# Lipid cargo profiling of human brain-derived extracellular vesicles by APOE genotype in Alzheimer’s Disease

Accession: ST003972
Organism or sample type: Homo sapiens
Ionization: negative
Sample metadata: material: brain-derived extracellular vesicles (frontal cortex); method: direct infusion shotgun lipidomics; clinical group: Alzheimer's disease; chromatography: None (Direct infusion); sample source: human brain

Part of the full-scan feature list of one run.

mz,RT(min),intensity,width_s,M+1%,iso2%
729.228,3.61,5.6e4,13,-,-
821.519,3.61,5.1e4,9,-,-
772.517,3.62,5.7e4,9,-,-
699.982,3.63,6.4e4,35,-,-
710.473,3.63,5.3e4,5,-,-
631.509,3.64,5.3e4,3,-,-
776.963,3.65,5.0e4,19,-,-
790.540,3.72,1.2e5,7,-,-
840.579,3.72,8.2e4,4,-,-
877.676,3.72,5.9e4,20,-,-
851.566,3.72,5.0e4,4,-,-
710.473,3.73,7.0e4,8,-,-
823.567,3.76,6.3e4,7,-,-
685.611,3.79,6.3e4,28,-,-
642.947,3.79,5.7e4,6,-,-
842.520,3.79,5.7e4,24,-,-
580.363,3.79,5.3e4,12,-,-
768.570,3.79,1.8e5,38,27,-
774.546,3.79,1.5e5,8,-,-
742.499,3.79,9.8e4,16,-,-
849.663,3.79,8.5e4,3,-,-
798.565,3.79,8.2e4,5,78,-
701.533,3.79,8.1e4,30,-,-
934.667,3.79,7.6e4,8,-,-
859.665,3.79,7.6e4,34,-,-
736.507,3.79,6.7e4,78,-,-
806.550,3.79,6.5e4,15,-,-
781.538,3.79,5.8e4,5,-,-
848.655,3.79,5.7e4,14,-,-
560.331,3.79,5.6e4,16,-,-
818.583,3.79,5.3e4,5,-,-
860.531,3.79,5.1e4,9,-,-
631.509,3.79,5.1e4,9,-,-
836.397,3.80,5.1e4,8,-,-
943.806,3.80,4.9e4,13,-,-
795.599,3.84,7.8e4,18,-,-
740.013,3.85,5.0e4,7,-,-
592.950,3.88,5.3e4,5,-,-
918.543,3.91,5.3e4,41,-,-
668.577,3.91,5.0e4,13,-,-
